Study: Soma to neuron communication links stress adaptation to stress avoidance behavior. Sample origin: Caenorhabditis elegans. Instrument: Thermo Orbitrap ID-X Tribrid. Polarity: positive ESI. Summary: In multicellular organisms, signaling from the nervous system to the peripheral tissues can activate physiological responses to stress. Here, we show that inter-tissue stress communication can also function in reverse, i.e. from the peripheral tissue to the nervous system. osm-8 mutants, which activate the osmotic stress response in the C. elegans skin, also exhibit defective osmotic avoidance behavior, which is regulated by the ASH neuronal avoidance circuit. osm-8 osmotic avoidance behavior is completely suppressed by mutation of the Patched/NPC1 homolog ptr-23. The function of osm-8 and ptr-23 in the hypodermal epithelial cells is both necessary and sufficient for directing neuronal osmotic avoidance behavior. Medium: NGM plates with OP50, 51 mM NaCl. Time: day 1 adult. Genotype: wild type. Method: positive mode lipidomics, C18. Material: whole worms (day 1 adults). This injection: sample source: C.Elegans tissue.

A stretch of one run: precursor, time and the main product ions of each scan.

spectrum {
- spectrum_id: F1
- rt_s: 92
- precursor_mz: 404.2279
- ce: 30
             Peak m/z  relative abundance %
===========================================
               66.071                    31
               69.069                    35
               88.112                   100
               99.044                    34
              134.838                    30
              303.206                    33
}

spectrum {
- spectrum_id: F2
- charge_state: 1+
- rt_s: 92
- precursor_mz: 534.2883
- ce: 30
             Peak m/z  relative abundance %
===========================================
               64.120                    11
               77.773                     9
              102.128                    11
              119.085                   100
}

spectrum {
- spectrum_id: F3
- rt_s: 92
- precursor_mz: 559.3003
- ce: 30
             Peak m/z  relative abundance %
===========================================
               90.998                     7
              128.070                   100
              165.887                     5
              369.345                     6
              413.828                     6
}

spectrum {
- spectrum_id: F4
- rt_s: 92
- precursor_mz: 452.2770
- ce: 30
             Peak m/z  relative abundance %
===========================================
               89.060                     6
              133.085                     5
              138.071                     4
              145.122                     7
              163.134                    11
              163.952                     4
              280.225                     3
              280.263                   100
}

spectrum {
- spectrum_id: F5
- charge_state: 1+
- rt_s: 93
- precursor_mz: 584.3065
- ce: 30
             Peak m/z  relative abundance %
===========================================
              101.907                    77
              133.086                   100
              252.240                    65
              289.363                    60
              566.383                    77
}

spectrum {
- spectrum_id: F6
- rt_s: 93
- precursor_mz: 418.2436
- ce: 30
             Peak m/z  relative abundance %
===========================================
               59.060                    58
               88.112                   100
               97.065                    68
              278.011                    62
}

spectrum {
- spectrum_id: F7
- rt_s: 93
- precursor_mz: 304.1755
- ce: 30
             Peak m/z  relative abundance %
===========================================
               52.987                    48
               65.049                    46
               91.054                    69
              127.075                    80
              268.264                   100
              270.258                    41
              286.275                    71
}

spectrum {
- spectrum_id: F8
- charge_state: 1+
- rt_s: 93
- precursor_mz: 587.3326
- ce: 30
             Peak m/z  relative abundance %
===========================================
               62.337                     4
               93.934                     4
              105.729                     4
              128.070                   100
              247.449                     4
              279.123                     5
}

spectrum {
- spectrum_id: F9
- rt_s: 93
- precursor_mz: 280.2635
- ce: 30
             Peak m/z  relative abundance %
===========================================
               57.161                    13
              104.992                    50
              280.264                   100
}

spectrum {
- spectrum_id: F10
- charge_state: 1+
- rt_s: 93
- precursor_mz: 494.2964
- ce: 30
             Peak m/z  relative abundance %
===========================================
               59.040                    70
               99.044                   100
}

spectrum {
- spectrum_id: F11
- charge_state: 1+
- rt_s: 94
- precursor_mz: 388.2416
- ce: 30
             Peak m/z  relative abundance %
===========================================
               64.942                     9
               88.112                    58
              110.937                     8
              184.169                   100
              187.074                    10
}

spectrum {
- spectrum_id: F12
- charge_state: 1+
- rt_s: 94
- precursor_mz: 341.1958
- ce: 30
             Peak m/z  relative abundance %
===========================================
               97.065                    79
               99.044                   100
              109.101                    94
              123.116                    71
              125.076                    64
              127.075                    88
}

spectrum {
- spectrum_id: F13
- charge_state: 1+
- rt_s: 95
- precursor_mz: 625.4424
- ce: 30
             Peak m/z  relative abundance %
===========================================
               72.030                    38
               98.955                    34
              184.074                    50
              211.121                    36
              236.953                    40
              477.932                    32
              625.439                   100
}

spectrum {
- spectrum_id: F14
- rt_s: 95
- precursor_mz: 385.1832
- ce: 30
             Peak m/z  relative abundance %
===========================================
               51.959                    40
               56.919                    43
               88.112                   100
               97.064                    57
              107.033                    42
              109.065                    75
              113.061                    50
              164.036                    46
              225.260                    43
              255.121                    50
              354.888                    41
}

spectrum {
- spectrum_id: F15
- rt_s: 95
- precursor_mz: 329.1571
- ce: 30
             Peak m/z  relative abundance %
===========================================
               59.061                    39
              148.069                    37
              150.905                    36
              209.096                   100
              255.117                    40
              266.913                    34
}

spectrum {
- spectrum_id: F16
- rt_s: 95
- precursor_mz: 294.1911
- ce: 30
             Peak m/z  relative abundance %
===========================================
               73.064                    44
               98.118                    49
              123.080                    48
              167.126                    43
              221.117                   100
}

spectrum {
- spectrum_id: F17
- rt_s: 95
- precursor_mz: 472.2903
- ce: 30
             Peak m/z  relative abundance %
===========================================
               59.060                    51
               88.112                    75
              123.117                    36
              157.927                    29
              216.124                   100
              258.168                    32
              344.092                    29
              472.290                    43
}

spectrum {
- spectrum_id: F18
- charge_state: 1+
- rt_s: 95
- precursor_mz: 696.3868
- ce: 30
             Peak m/z  relative abundance %
===========================================
               86.096                     4
              184.073                   100
              308.771                     3
              363.992                     3
}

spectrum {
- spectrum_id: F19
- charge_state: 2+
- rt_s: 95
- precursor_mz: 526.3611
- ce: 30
             Peak m/z  relative abundance %
===========================================
              123.117                    12
              133.086                     5
              184.170                    13
              202.107                     9
              284.186                     8
              334.727                    12
              375.766                    32
              376.267                    10
              385.269                     6
              456.299                     4
              476.314                    14
              485.287                     8
              526.361                   100
              567.362                     6
              585.374                     7
              768.468                     6
              868.550                    23
              869.548                    11
}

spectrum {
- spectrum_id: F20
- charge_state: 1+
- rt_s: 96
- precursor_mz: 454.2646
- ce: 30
             Peak m/z  relative abundance %
===========================================
               88.112                    67
               97.065                    42
              104.107                    71
              184.073                   100
              200.194                    56
              318.092                    61
              431.118                    41
}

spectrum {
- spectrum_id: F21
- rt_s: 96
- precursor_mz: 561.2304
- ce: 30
             Peak m/z  relative abundance %
===========================================
               88.112                    95
              128.070                    69
              143.900                    39
              302.877                    47
              561.233                   100
}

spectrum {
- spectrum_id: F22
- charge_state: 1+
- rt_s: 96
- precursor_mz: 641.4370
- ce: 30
             Peak m/z  relative abundance %
===========================================
              123.117                    22
              184.073                   100
              184.169                    58
              185.076                    19
              212.260                    11
              258.171                    72
              340.248                    38
              385.276                    18
              454.160                    11
              531.839                    12
              641.440                    96
}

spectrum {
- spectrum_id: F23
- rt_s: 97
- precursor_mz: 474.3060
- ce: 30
             Peak m/z  relative abundance %
===========================================
               59.060                    74
               60.081                    58
               88.112                    87
              101.059                    36
              115.076                   100
              123.080                    45
              195.003                    48
              229.143                    38
              331.333                    32
}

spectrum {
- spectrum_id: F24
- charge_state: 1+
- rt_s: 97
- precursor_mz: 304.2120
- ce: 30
             Peak m/z  relative abundance %
===========================================
               76.346                    96
               76.825                    82
               79.736                    92
               88.006                   100
              178.648                    86
}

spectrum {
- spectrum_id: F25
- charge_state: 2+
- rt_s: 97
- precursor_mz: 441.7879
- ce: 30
             Peak m/z  relative abundance %
===========================================
              102.091                    22
              119.085                    14
              123.117                    28
              159.065                     8
              184.169                    16
              202.108                    11
              216.123                    66
              217.127                     9
              284.186                    12
              284.684                    14
              291.193                    11
              334.727                    56
              335.228                    12
              391.744                    23
              441.788                   100
              485.287                    11
              585.377                    28
              699.410                     8
}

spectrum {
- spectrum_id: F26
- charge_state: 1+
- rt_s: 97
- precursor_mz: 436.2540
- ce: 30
             Peak m/z  relative abundance %
===========================================
               99.044                    50
               99.979                    44
              103.998                    44
              119.085                   100
              321.165                    49
}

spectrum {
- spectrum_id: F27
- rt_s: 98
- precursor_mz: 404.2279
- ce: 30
             Peak m/z  relative abundance %
===========================================
               88.112                   100
              117.859                    51
              123.081                    61
              265.006                    47
}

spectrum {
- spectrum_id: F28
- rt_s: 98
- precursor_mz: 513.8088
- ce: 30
             Peak m/z  relative abundance %
===========================================
               88.112                    47
              102.128                    41
              123.117                   100
              159.065                    47
              285.185                    39
              334.729                    71
              360.164                    66
}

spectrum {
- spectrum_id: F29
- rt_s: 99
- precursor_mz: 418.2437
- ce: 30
             Peak m/z  relative abundance %
===========================================
               77.005                    53
               88.112                   100
               99.044                    60
              113.060                    57
              123.080                    49
              123.104                    43
              223.998                    44
}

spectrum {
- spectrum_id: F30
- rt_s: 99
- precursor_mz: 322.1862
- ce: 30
             Peak m/z  relative abundance %
===========================================
               57.034                    48
               77.022                    45
              111.080                   100
              169.209                    44
              192.055                    45
}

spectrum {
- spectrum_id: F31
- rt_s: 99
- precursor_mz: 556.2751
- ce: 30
             Peak m/z  relative abundance %
===========================================
               87.519                    26
               88.112                   100
               89.060                    30
               98.440                    33
              170.359                    27
              524.514                    37
}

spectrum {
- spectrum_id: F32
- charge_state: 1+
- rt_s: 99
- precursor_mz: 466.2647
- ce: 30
             Peak m/z  relative abundance %
===========================================
               55.018                    77
               77.993                    30
               81.070                    67
               88.112                    32
               97.065                    38
              225.112                   100
}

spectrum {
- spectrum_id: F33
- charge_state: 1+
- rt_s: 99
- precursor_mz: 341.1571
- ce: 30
             Peak m/z  relative abundance %
===========================================
              109.100                    80
              114.052                    66
              307.050                    72
              341.158                   100
}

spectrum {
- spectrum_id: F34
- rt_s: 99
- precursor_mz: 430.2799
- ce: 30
             Peak m/z  relative abundance %
===========================================
               88.112                   100
              112.948                    29
              123.117                    51
              133.064                    47
              167.930                    32
              216.126                    46
              341.197                    39
              342.281                    52
              387.105                    33
}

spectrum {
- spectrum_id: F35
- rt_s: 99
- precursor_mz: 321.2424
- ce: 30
             Peak m/z  relative abundance %
===========================================
               65.626                    76
               84.258                    80
              291.628                    85
              321.245                   100
}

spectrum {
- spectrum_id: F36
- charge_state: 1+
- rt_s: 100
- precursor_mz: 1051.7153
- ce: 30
             Peak m/z  relative abundance %
===========================================
              116.858                     5
              123.117                     4
              166.160                     7
              184.169                    54
              202.108                     3
              245.151                     2
              285.180                     8
              302.195                     9
              367.258                     3
              385.268                    16
              467.349                    18
              585.369                     4
              650.447                     2
              668.447                    16
              750.523                    17
              911.598                     3
              951.621                    11
             1051.716                   100
}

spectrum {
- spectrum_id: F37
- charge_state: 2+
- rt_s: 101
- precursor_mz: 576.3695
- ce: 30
             Peak m/z  relative abundance %
===========================================
              123.117                    34
              202.108                    49
              255.803                    19
              284.187                    33
              375.765                    19
              476.319                    43
              476.826                    17
              576.370                   100
              875.820                    17
              968.584                    19
             1015.946                    19
}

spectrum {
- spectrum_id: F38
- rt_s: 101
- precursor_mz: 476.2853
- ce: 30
             Peak m/z  relative abundance %
===========================================
               88.112                    84
               97.065                    71
              102.127                    67
              119.086                   100
              290.872                    65
}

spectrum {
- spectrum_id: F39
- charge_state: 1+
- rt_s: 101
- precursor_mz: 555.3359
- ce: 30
             Peak m/z  relative abundance %
===========================================
               70.049                     8
               88.112                   100
               89.115                    20
              265.168                     9
              300.265                     9
              419.053                     8
}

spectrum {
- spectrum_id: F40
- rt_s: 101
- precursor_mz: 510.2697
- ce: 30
             Peak m/z  relative abundance %
===========================================
               72.508                    76
               88.113                    83
               99.243                    72
              134.358                    80
              368.873                   100
              489.825                    86
}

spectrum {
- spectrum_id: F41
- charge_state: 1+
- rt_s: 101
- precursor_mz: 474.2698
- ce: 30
             Peak m/z  relative abundance %
===========================================
               59.060                   100
               74.959                    43
               84.886                    47
               88.112                    89
              101.060                    46
              123.041                    50
              339.322                    41
}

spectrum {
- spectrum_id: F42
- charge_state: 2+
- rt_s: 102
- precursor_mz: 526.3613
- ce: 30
             Peak m/z  relative abundance %
===========================================
              123.117                     7
              184.169                    14
              202.107                     6
              284.684                     6
              285.181                     4
              325.721                     7
              334.728                    13
              335.231                     7
              375.767                    38
              376.267                    16
              426.271                     5
              456.303                     5
              476.317                    28
              476.818                    14
              526.362                   100
              585.374                     8
              868.557                     7
              869.561                     4
}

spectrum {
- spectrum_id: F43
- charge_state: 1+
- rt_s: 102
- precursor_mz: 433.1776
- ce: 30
             Peak m/z  relative abundance %
===========================================
               59.060                     3
              119.085                   100
              120.089                     3
              133.064                     2
              135.081                     2
              180.998                     2
}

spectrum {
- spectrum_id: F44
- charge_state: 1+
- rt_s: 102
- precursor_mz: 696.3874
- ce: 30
             Peak m/z  relative abundance %
===========================================
               86.097                     2
              184.042                     2
              184.073                   100
}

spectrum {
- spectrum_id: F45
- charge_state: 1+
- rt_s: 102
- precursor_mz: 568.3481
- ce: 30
             Peak m/z  relative abundance %
===========================================
              102.128                   100
              202.108                    10
              203.109                    10
              222.227                     9
              402.088                     9
              420.158                     8
}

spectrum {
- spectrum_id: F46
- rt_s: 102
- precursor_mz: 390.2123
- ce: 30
             Peak m/z  relative abundance %
===========================================
               82.090                    60
               88.112                   100
               89.002                    71
               97.065                    55
              111.117                    68
              125.097                    69
              149.024                    74
              149.826                    54
              169.085                    72
}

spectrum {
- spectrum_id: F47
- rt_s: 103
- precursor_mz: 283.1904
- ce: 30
             Peak m/z  relative abundance %
===========================================
               60.992                    60
               67.899                    49
               79.104                    54
               95.085                    87
              104.992                   100
              109.100                    75
              123.080                    82
              123.117                    84
              139.112                    63
}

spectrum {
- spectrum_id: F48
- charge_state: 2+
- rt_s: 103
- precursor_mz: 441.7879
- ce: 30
             Peak m/z  relative abundance %
===========================================
              119.086                    20
              123.116                    34
              184.134                     8
              184.170                    15
              202.108                    19
              216.123                    62
              234.178                    18
              284.186                    13
              284.683                    46
              285.184                    18
              291.195                     9
              334.728                    86
              335.229                    35
              391.743                    34
              392.245                    17
              441.788                   100
              485.286                     9
              585.374                    33
}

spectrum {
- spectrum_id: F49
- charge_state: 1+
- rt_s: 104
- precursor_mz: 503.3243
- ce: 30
             Peak m/z  relative abundance %
===========================================
               70.086                     5
               84.081                     6
               88.112                     8
              104.942                     6
              120.058                    16
              123.117                     7
              166.159                    11
              184.169                    12
              302.197                     9
              367.259                     8
              467.349                   100
              468.354                    10
              503.328                    36
}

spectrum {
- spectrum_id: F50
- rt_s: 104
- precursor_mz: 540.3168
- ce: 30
             Peak m/z  relative abundance %
===========================================
               74.096                    68
               86.097                    53
               89.059                    57
              122.889                    52
              146.981                    58
              184.074                   100
              540.317                    61
}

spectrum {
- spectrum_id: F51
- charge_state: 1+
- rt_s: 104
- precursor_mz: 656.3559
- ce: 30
             Peak m/z  relative abundance %
===========================================
               70.896                     6
              184.073                   100
              268.743                     6
              322.247                     7
}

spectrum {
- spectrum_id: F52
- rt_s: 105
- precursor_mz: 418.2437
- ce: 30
             Peak m/z  relative abundance %
===========================================
               52.351                    50
               68.281                    54
               99.044                   100
              137.095                    59
              161.338                    51
              206.707                    58
              260.660                    49
}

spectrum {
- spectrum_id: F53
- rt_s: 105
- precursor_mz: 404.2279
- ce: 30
             Peak m/z  relative abundance %
===========================================
               88.112                   100
               97.065                    41
              115.075                    34
              135.847                    28
}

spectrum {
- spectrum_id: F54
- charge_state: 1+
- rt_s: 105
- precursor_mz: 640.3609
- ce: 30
             Peak m/z  relative abundance %
===========================================
               86.096                     4
              104.107                     4
              112.062                     2
              123.041                     2
              149.021                     2
              184.073                   100
              185.077                    18
              227.744                     2
              260.816                     2
              568.979                     2
}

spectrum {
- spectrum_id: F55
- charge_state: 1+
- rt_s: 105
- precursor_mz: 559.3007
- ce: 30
             Peak m/z  relative abundance %
===========================================
              108.999                    39
              128.071                   100
              331.787                    44
              396.069                    48
              532.474                    39
}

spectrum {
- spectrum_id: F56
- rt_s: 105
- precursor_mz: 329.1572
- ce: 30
             Peak m/z  relative abundance %
===========================================
               69.105                    75
               78.944                    84
              175.301                    70
              329.158                   100
}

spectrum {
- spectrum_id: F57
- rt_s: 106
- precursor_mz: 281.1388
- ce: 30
             Peak m/z  relative abundance %
===========================================
              104.992                   100
              123.116                    17
              177.477                    16
}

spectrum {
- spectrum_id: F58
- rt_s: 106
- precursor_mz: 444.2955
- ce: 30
             Peak m/z  relative abundance %
===========================================
               66.539                    59
               67.705                    54
               88.112                   100
              303.639                    49
}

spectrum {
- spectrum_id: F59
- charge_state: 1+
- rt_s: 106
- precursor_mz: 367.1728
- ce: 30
             Peak m/z  relative abundance %
===========================================
               93.996                    71
               95.086                    76
              107.988                    84
              121.101                   100
              123.042                    84
              123.080                    90
              123.118                    65
              151.149                    78
              175.988                    70
              236.159                    70
              344.383                    67
}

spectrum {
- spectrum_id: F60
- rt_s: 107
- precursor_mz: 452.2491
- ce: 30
             Peak m/z  relative abundance %
===========================================
               55.093                    11
               63.674                    12
               75.397                    13
               88.113                    16
              119.085                   100
              128.430                    12
              152.267                    12
              235.117                    11
              276.364                    12
}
